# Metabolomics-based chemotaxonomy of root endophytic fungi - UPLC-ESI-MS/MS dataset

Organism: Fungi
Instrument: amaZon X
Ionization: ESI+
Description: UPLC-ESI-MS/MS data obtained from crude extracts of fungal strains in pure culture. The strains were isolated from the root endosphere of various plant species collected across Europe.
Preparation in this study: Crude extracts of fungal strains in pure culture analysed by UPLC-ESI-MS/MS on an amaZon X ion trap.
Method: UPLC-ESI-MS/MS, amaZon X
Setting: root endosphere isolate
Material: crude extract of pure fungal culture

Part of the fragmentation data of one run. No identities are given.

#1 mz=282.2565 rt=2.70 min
#mass/charge | Abundance
107.113 | 8
109.087 | 11
111.048 | 9
114.142 | 5
121.076 | 10
123.049 | 9
128.109 | 7
133.054 | 7
135.148 | 34
139.135 | 6
142.112 | 5
149.087 | 32
151.146 | 10
153.051 | 5
156.055 | 5
157.022 | 5
163.104 | 20
171.041 | 6
177.143 | 18
181.027 | 7
184.031 | 7
191.133 | 9
208.014 | 5
209.139 | 6
212.183 | 7
226.186 | 4
244.237 | 6
245.139 | 10
247.230 | 100
248.234 | 14
252.147 | 5
263.267 | 24
264.228 | 7
265.236 | 94
266.177 | 10
272.991 | 6

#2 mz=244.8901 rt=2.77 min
#mass/charge | Abundance
117.022 | 3
120.070 | 100
131.096 | 8
133.146 | 3
144.069 | 16
153.984 | 4
154.121 | 3
156.958 | 3
158.021 | 4
171.928 | 4
183.085 | 8
185.031 | 3
185.182 | 3
186.232 | 99
187.134 | 16
192.960 | 8
197.213 | 5
199.167 | 6
199.979 | 9
201.053 | 11
209.093 | 26
214.085 | 9
215.134 | 53
216.204 | 6
217.090 | 88
225.124 | 34
226.107 | 8
227.073 | 11
227.201 | 4
228.178 | 3
232.897 | 5
243.057 | 3

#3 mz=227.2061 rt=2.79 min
#mass/charge | Abundance
107.047 | 2
108.959 | 3
113.115 | 3
114.103 | 7
124.896 | 2
139.009 | 2
152.005 | 4
156.084 | 3
162.085 | 6
165.011 | 9
166.119 | 4
166.897 | 3
167.184 | 2
180.803 | 3
183.016 | 100
184.021 | 13
194.022 | 3
197.177 | 1
205.803 | 3
207.022 | 6
209.124 | 28
212.146 | 2
220.928 | 2
222.005 | 5

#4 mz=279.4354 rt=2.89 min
#mass/charge | Abundance
109.118 | 16
146.998 | 8
149.149 | 8
157.071 | 62
158.054 | 22
161.043 | 11
163.106 | 7
170.056 | 13
170.997 | 36
172.047 | 9
174.989 | 10
175.184 | 8
177.104 | 11
178.022 | 6
208.042 | 9
209.148 | 14
210.012 | 10
215.063 | 8
218.971 | 5
219.989 | 16
220.190 | 6
221.065 | 9
222.051 | 7
233.986 | 13
234.946 | 6
236.104 | 8
238.003 | 5
239.743 | 6
243.162 | 14
245.232 | 20
260.992 | 16
261.153 | 11
262.305 | 7
263.184 | 23
264.041 | 100
265.047 | 46

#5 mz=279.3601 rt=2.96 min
#mass/charge | Abundance
105.111 | 4
121.089 | 6
133.178 | 5
135.115 | 4
147.023 | 22
148.022 | 7
149.063 | 10
157.077 | 48
158.038 | 7
161.117 | 7
163.046 | 9
164.022 | 6
170.019 | 16
171.080 | 23
187.147 | 4
188.147 | 4
200.053 | 4
203.084 | 6
208.101 | 5
209.928 | 8
220.017 | 7
230.022 | 10
233.987 | 8
235.113 | 5
237.178 | 6
238.210 | 4
243.133 | 8
245.176 | 8
248.022 | 7
258.972 | 9
260.098 | 13
260.755 | 6
261.080 | 25
263.326 | 19
264.007 | 100
265.026 | 16

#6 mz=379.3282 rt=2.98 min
#mass/charge | Abundance
145.027 | 32
158.973 | 36
171.055 | 50
182.020 | 60
195.064 | 29
197.053 | 34
203.209 | 25
219.022 | 44
226.027 | 37
250.053 | 28
253.228 | 24
254.209 | 39
258.740 | 25
267.060 | 35
268.099 | 83
283.960 | 37
288.209 | 31
293.308 | 58
295.116 | 25
310.053 | 24
319.066 | 54
334.072 | 73
334.678 | 31
335.972 | 37
337.803 | 45
342.122 | 32
345.178 | 41
348.042 | 65
351.179 | 29
360.043 | 100
361.104 | 94
361.855 | 47
361.996 | 28
363.875 | 28
365.022 | 32
369.061 | 25

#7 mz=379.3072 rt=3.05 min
#mass/charge | Abundance
209.170 | 25
250.087 | 48
252.107 | 23
253.061 | 33
255.223 | 44
262.177 | 26
267.997 | 100
279.147 | 20
297.022 | 31
298.866 | 18
312.303 | 20
317.128 | 39
318.178 | 28
319.245 | 20
320.153 | 33
321.024 | 20
323.709 | 18
329.997 | 21
332.062 | 34
332.942 | 38
334.258 | 34
342.024 | 17
348.024 | 22
348.991 | 39
350.804 | 17
352.124 | 29
354.366 | 19
357.303 | 27
359.844 | 27
360.086 | 64
360.435 | 23
361.218 | 15
361.684 | 30
362.114 | 47
363.022 | 21
371.118 | 22

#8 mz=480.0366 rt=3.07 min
#mass/charge | Abundance
136.108 | 8
223.006 | 10
233.950 | 7
236.004 | 9
237.089 | 8
253.930 | 15
270.173 | 7
278.258 | 7
321.116 | 6
324.710 | 8
332.134 | 11
346.027 | 10
348.127 | 7
366.164 | 13
371.932 | 8
388.223 | 7
398.241 | 9
401.182 | 8
416.218 | 10
420.091 | 9
426.179 | 23
427.210 | 11
433.960 | 9
436.096 | 12
436.928 | 9
438.366 | 10
442.142 | 12
443.056 | 7
444.178 | 78
445.158 | 14
458.159 | 6
460.249 | 28
461.191 | 14
462.217 | 100
463.090 | 11
463.297 | 13

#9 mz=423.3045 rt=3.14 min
#mass/charge | Abundance
157.022 | 36
162.053 | 49
227.236 | 37
254.803 | 100
274.147 | 39
294.116 | 46
308.178 | 41
310.161 | 88
311.241 | 43
339.178 | 48
339.991 | 40
350.027 | 36
361.110 | 40
364.967 | 48
365.256 | 54
366.991 | 52
375.873 | 51
378.915 | 64
379.140 | 47
380.199 | 36
384.928 | 46
388.993 | 84
393.116 | 54
397.741 | 39
401.438 | 55
404.007 | 68
405.226 | 48
406.020 | 40
406.836 | 61
407.171 | 39
407.741 | 43
409.053 | 46
410.949 | 38
412.305 | 45
412.741 | 50
415.366 | 63

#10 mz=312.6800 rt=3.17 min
#mass/charge | Abundance
109.123 | 5
117.068 | 7
123.125 | 6
133.092 | 12
135.097 | 5
136.865 | 4
138.959 | 5
145.037 | 61
145.956 | 8
151.061 | 6
163.071 | 3
167.084 | 4
175.038 | 5
177.002 | 100
178.136 | 13
188.006 | 62
189.071 | 8
207.021 | 8
219.158 | 6
224.928 | 4
234.084 | 3
237.008 | 6
238.946 | 4
239.135 | 3
240.741 | 3
263.275 | 3
267.070 | 5
269.201 | 5
274.994 | 6
292.334 | 3
292.999 | 5
293.235 | 4
293.897 | 3
295.170 | 6
297.897 | 3
311.142 | 3

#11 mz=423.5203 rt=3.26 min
#mass/charge | Abundance
170.022 | 46
242.026 | 27
268.178 | 19
274.053 | 21
278.838 | 23
293.136 | 26
293.741 | 36
300.710 | 20
303.015 | 25
310.136 | 31
325.078 | 20
331.903 | 20
335.147 | 27
336.365 | 18
338.091 | 22
349.053 | 26
361.149 | 23
361.804 | 31
362.051 | 21
365.126 | 42
373.898 | 35
375.442 | 22
376.056 | 46
377.220 | 21
377.827 | 20
379.198 | 50
379.885 | 51
380.971 | 41
390.114 | 35
394.016 | 36
403.957 | 27
405.184 | 100
406.080 | 43
406.215 | 27
407.017 | 26
407.380 | 49

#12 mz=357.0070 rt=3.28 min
#mass/charge | Abundance
101.005 | 18
133.060 | 98
144.999 | 100
163.099 | 42
166.990 | 14
177.081 | 35
184.061 | 14
188.961 | 30
189.129 | 15
195.203 | 31
203.008 | 20
207.138 | 27
221.944 | 26
222.962 | 15
240.143 | 18
247.238 | 15
251.113 | 69
252.056 | 18
255.964 | 16
265.853 | 15
267.047 | 39
269.170 | 27
269.988 | 24
286.922 | 14
295.076 | 47
297.254 | 18
312.015 | 26
313.152 | 52
314.123 | 30
321.129 | 15
328.880 | 15
336.048 | 18
337.122 | 19
337.972 | 17
339.105 | 27
340.076 | 28

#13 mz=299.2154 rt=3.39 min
#mass/charge | Abundance
105.084 | 3
111.115 | 1
124.116 | 2
153.053 | 1
181.111 | 5
186.104 | 6
195.991 | 2
210.209 | 1
211.053 | 1
212.084 | 1
213.064 | 90
214.037 | 2
215.053 | 1
221.119 | 1
225.039 | 83
225.197 | 14
226.103 | 8
228.991 | 2
237.061 | 2
241.044 | 100
242.048 | 3
253.012 | 4
255.937 | 2
258.053 | 1
261.834 | 1
265.835 | 3
267.002 | 4
269.020 | 4
269.243 | 2
270.116 | 1
279.242 | 4
280.084 | 1
281.106 | 7
282.279 | 2
283.123 | 3
286.304 | 2

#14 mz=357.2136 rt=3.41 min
#mass/charge | Abundance
133.076 | 100
134.041 | 9
145.031 | 76
163.085 | 24
177.033 | 23
182.053 | 7
188.995 | 10
192.178 | 7
195.041 | 11
207.051 | 46
214.968 | 6
215.141 | 7
238.956 | 11
240.054 | 5
242.143 | 6
244.086 | 9
251.121 | 30
267.055 | 16
269.026 | 26
269.210 | 10
271.054 | 7
278.084 | 6
290.003 | 6
295.031 | 10
299.182 | 8
299.956 | 6
313.170 | 34
314.057 | 16
319.953 | 9
321.113 | 10
328.081 | 6
331.336 | 7
337.216 | 7
338.006 | 7
339.181 | 29
341.265 | 9

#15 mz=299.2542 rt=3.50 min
#mass/charge | Abundance
104.987 | 10
120.083 | 12
121.088 | 13
124.040 | 7
131.116 | 11
133.147 | 10
141.147 | 8
159.122 | 10
168.040 | 8
174.990 | 8
185.084 | 16
185.897 | 39
213.048 | 85
214.047 | 12
221.048 | 12
225.075 | 100
227.149 | 13
228.001 | 38
230.865 | 7
235.935 | 11
237.843 | 8
238.999 | 26
241.099 | 75
243.972 | 16
244.218 | 8
253.893 | 8
256.147 | 9
258.125 | 11
261.010 | 7
262.176 | 13
263.007 | 10
269.228 | 16
279.143 | 30
280.078 | 27
281.101 | 26
282.000 | 16

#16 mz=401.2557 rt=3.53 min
#mass/charge | Abundance
119.085 | 3
133.097 | 100
134.081 | 4
135.116 | 5
145.054 | 39
147.049 | 9
163.014 | 12
164.092 | 7
171.170 | 8
177.078 | 37
189.010 | 26
195.093 | 29
207.038 | 23
215.050 | 22
221.011 | 5
222.088 | 4
233.070 | 3
239.086 | 11
251.088 | 41
252.014 | 3
269.054 | 6
283.103 | 7
295.113 | 20
296.100 | 4
299.076 | 5
300.012 | 6
313.089 | 52
314.155 | 8
339.140 | 9
340.041 | 5
341.008 | 3
357.139 | 45
371.931 | 4
382.084 | 7
383.125 | 19
384.149 | 10

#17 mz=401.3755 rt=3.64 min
#mass/charge | Abundance
127.054 | 4
133.073 | 100
134.023 | 5
145.069 | 58
147.038 | 8
163.082 | 14
164.065 | 3
171.007 | 15
177.049 | 45
188.979 | 42
190.148 | 3
195.053 | 39
207.056 | 31
215.100 | 22
221.868 | 3
225.076 | 4
233.059 | 9
239.075 | 10
240.001 | 4
251.103 | 42
252.027 | 4
259.193 | 4
269.088 | 5
283.152 | 8
295.142 | 37
303.055 | 5
313.142 | 45
314.180 | 5
339.205 | 9
341.943 | 5
355.021 | 4
357.166 | 56
358.160 | 9
382.108 | 3
383.068 | 19
384.019 | 4

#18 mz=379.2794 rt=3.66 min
#mass/charge | Abundance
154.897 | 22
177.031 | 21
182.022 | 26
195.078 | 100
204.931 | 34
229.053 | 29
233.147 | 24
247.179 | 33
252.154 | 25
253.095 | 19
257.000 | 20
261.036 | 27
265.959 | 32
293.016 | 38
293.215 | 34
294.366 | 26
295.013 | 29
295.214 | 22
314.139 | 22
315.106 | 25
316.981 | 25
319.116 | 30
322.237 | 26
326.116 | 51
332.971 | 28
333.989 | 21
334.171 | 55
347.684 | 34
355.772 | 23
357.828 | 38
359.181 | 27
360.266 | 44
360.735 | 24
361.184 | 29
362.100 | 36
363.003 | 25

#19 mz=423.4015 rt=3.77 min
#mass/charge | Abundance
149.036 | 23
157.178 | 14
177.022 | 11
215.109 | 38
288.991 | 30
289.897 | 16
291.166 | 15
303.085 | 16
304.115 | 17
306.991 | 12
310.209 | 37
313.272 | 17
333.959 | 20
343.178 | 31
349.928 | 19
350.274 | 22
357.053 | 34
361.303 | 13
363.183 | 11
363.683 | 13
364.085 | 12
376.228 | 14
379.177 | 100
381.134 | 14
385.365 | 24
392.080 | 18
393.210 | 21
399.849 | 30
401.179 | 15
402.803 | 13
403.059 | 33
404.213 | 36
405.460 | 15
405.894 | 24
406.428 | 13
407.209 | 24

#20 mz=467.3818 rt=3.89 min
#mass/charge | Abundance
173.022 | 9
185.022 | 12
189.959 | 8
217.023 | 12
236.991 | 10
239.115 | 9
253.146 | 5
255.209 | 10
255.959 | 10
259.052 | 6
273.990 | 2
293.021 | 3
299.084 | 12
308.053 | 7
328.031 | 11
343.053 | 17
345.147 | 7
361.163 | 22
373.931 | 8
379.147 | 6
380.022 | 10
386.865 | 5
399.233 | 13
404.053 | 11
405.053 | 15
405.336 | 8
410.178 | 12
422.022 | 12
423.203 | 100
424.157 | 16
424.386 | 4
431.333 | 4
433.959 | 5
448.800 | 20
449.310 | 18
449.991 | 11

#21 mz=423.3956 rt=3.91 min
#mass/charge | Abundance
133.083 | 25
178.152 | 19
187.147 | 25
218.959 | 22
228.147 | 16
235.053 | 15
238.935 | 22
248.054 | 25
274.053 | 55
286.053 | 33
296.115 | 18
300.272 | 31
305.897 | 19
308.085 | 42
312.897 | 17
317.148 | 17
328.085 | 17
348.085 | 47
349.929 | 42
355.368 | 25
361.149 | 62
378.012 | 66
379.124 | 100
380.150 | 33
383.115 | 23
386.019 | 33
392.214 | 38
397.022 | 17
398.116 | 33
402.412 | 17
402.993 | 18
403.764 | 24
405.002 | 78
406.157 | 38
411.813 | 30
413.053 | 61

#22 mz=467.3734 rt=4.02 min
#mass/charge | Abundance
133.145 | 3
167.142 | 1
199.928 | 4
209.053 | 6
211.035 | 3
228.991 | 12
243.022 | 5
257.122 | 22
265.053 | 4
287.083 | 4
288.871 | 13
317.222 | 13
347.091 | 6
352.023 | 8
368.208 | 2
379.053 | 3
379.958 | 4
391.115 | 6
397.053 | 9
404.991 | 20
405.212 | 25
410.116 | 16
412.990 | 6
418.054 | 6
423.127 | 100
424.212 | 19
429.329 | 17
435.959 | 6
447.086 | 10
447.990 | 5
448.295 | 16
449.155 | 10
450.211 | 8
450.927 | 3
453.553 | 4
454.987 | 2

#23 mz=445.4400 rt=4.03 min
#mass/charge | Abundance
133.056 | 100
134.100 | 6
145.063 | 32
163.058 | 5
171.095 | 14
177.057 | 63
189.070 | 36
190.104 | 7
195.075 | 23
207.062 | 23
208.050 | 6
215.106 | 34
215.986 | 5
221.010 | 12
233.011 | 6
239.061 | 35
240.080 | 5
251.112 | 44
252.063 | 4
259.048 | 6
269.112 | 8
283.131 | 11
295.087 | 36
296.166 | 4
297.122 | 5
313.154 | 4
339.143 | 24
340.213 | 6
357.157 | 43
382.015 | 4
383.162 | 8
401.195 | 65
402.242 | 14
412.944 | 4
427.199 | 27
429.234 | 5

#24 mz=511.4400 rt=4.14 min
#mass/charge | Abundance
243.022 | 14
253.022 | 3
257.116 | 6
261.084 | 11
263.053 | 21
269.115 | 6
273.021 | 3
287.897 | 6
295.926 | 2
307.114 | 3
317.147 | 4
333.092 | 12
335.084 | 8
336.085 | 7
347.181 | 5
361.099 | 7
380.255 | 6
388.772 | 9
391.085 | 7
405.116 | 5
406.140 | 30
421.141 | 10
423.084 | 17
423.296 | 4
439.209 | 6
449.207 | 26
463.749 | 9
467.160 | 100
467.482 | 8
468.167 | 15
468.369 | 7
474.990 | 3
492.283 | 5
493.331 | 2
494.274 | 20
495.272 | 6

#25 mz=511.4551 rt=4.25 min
#mass/charge | Abundance
155.145 | 3
202.959 | 24
209.053 | 13
242.116 | 5
243.065 | 10
273.085 | 8
273.739 | 3
273.996 | 4
288.991 | 8
301.032 | 10
303.025 | 4
317.141 | 16
336.959 | 5
362.333 | 3
378.022 | 21
423.115 | 11
425.178 | 14
428.022 | 10
448.147 | 5
449.126 | 4
455.239 | 2
464.803 | 4
467.197 | 100
468.162 | 11
469.335 | 5
472.081 | 5
474.177 | 3
475.276 | 6
475.463 | 8
481.090 | 3
485.085 | 5
493.273 | 26
494.022 | 4
497.834 | 3
501.803 | 6
509.578 | 6

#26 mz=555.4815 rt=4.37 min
#mass/charge | Abundance
248.834 | 15
275.084 | 6
283.209 | 7
317.272 | 7
319.991 | 8
331.131 | 12
346.960 | 7
347.182 | 14
349.178 | 6
361.095 | 33
390.928 | 11
405.116 | 12
422.928 | 8
423.154 | 9
423.339 | 11
424.178 | 21
425.053 | 17
437.116 | 25
449.118 | 26
450.801 | 11
467.145 | 29
468.148 | 7
469.209 | 9
474.928 | 7
493.159 | 13
507.712 | 10
509.053 | 8
511.244 | 100
513.158 | 9
520.054 | 7
521.240 | 12
535.951 | 7
536.151 | 14
536.828 | 11
537.286 | 35
537.596 | 10

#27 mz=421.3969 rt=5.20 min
#mass/charge | Abundance
133.070 | 81
177.106 | 55
191.999 | 58
195.015 | 18
214.107 | 33
220.985 | 24
226.808 | 48
227.864 | 53
228.808 | 69
235.178 | 25
236.063 | 30
239.042 | 21
246.800 | 30
251.906 | 20
258.113 | 53
260.085 | 20
280.052 | 45
283.128 | 45
295.193 | 36
314.991 | 19
327.132 | 49
339.157 | 40
350.236 | 19
371.244 | 21
373.116 | 18
377.208 | 20
378.814 | 26
379.182 | 35
390.137 | 19
398.167 | 21
399.176 | 90
402.110 | 100
403.064 | 98
404.149 | 45
409.117 | 18
411.154 | 54

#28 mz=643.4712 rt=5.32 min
#mass/charge | Abundance
251.866 | 21
326.963 | 18
331.176 | 13
371.651 | 17
372.090 | 15
406.073 | 24
422.971 | 23
423.210 | 12
449.177 | 15
467.322 | 20
493.226 | 15
511.330 | 17
555.278 | 45
556.291 | 22
570.416 | 17
571.463 | 15
578.996 | 46
581.172 | 26
581.390 | 17
582.242 | 19
583.156 | 21
586.206 | 13
589.097 | 17
590.147 | 13
599.211 | 100
599.509 | 14
600.263 | 18
602.428 | 20
606.031 | 16
619.428 | 14
624.248 | 88
625.047 | 31
625.278 | 20
625.976 | 28
626.978 | 22
641.356 | 32

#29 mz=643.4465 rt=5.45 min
#mass/charge | Abundance
203.050 | 5
322.016 | 6
322.218 | 5
349.272 | 3
387.154 | 3
389.149 | 3
396.092 | 3
411.212 | 99
411.787 | 4
412.219 | 11
508.300 | 3
511.203 | 5
518.242 | 4
536.319 | 7
537.253 | 3
548.172 | 3
555.261 | 5
556.257 | 5
570.136 | 4
579.138 | 4
580.128 | 4
580.967 | 3
589.389 | 3
599.244 | 10
600.192 | 3
606.011 | 3
607.055 | 3
608.235 | 5
620.869 | 3
623.133 | 13
623.280 | 3
624.221 | 22
624.736 | 3
625.319 | 100
626.297 | 32
633.460 | 3

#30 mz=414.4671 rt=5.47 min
#mass/charge | Abundance
147.039 | 20
177.053 | 36
195.100 | 21
213.054 | 19
221.053 | 19
295.959 | 18
301.011 | 46
302.203 | 18
309.133 | 25
317.075 | 38
318.049 | 24
335.096 | 19
341.169 | 31
343.335 | 23
347.058 | 16
351.127 | 24
353.118 | 27
355.059 | 87
356.089 | 17
357.121 | 25
367.220 | 24
368.135 | 35
370.155 | 25
370.317 | 30
371.094 | 24
377.107 | 48
383.084 | 26
387.036 | 17
390.923 | 34
393.088 | 18
394.343 | 25
395.125 | 76
396.115 | 63
397.152 | 61
399.217 | 25
412.298 | 100
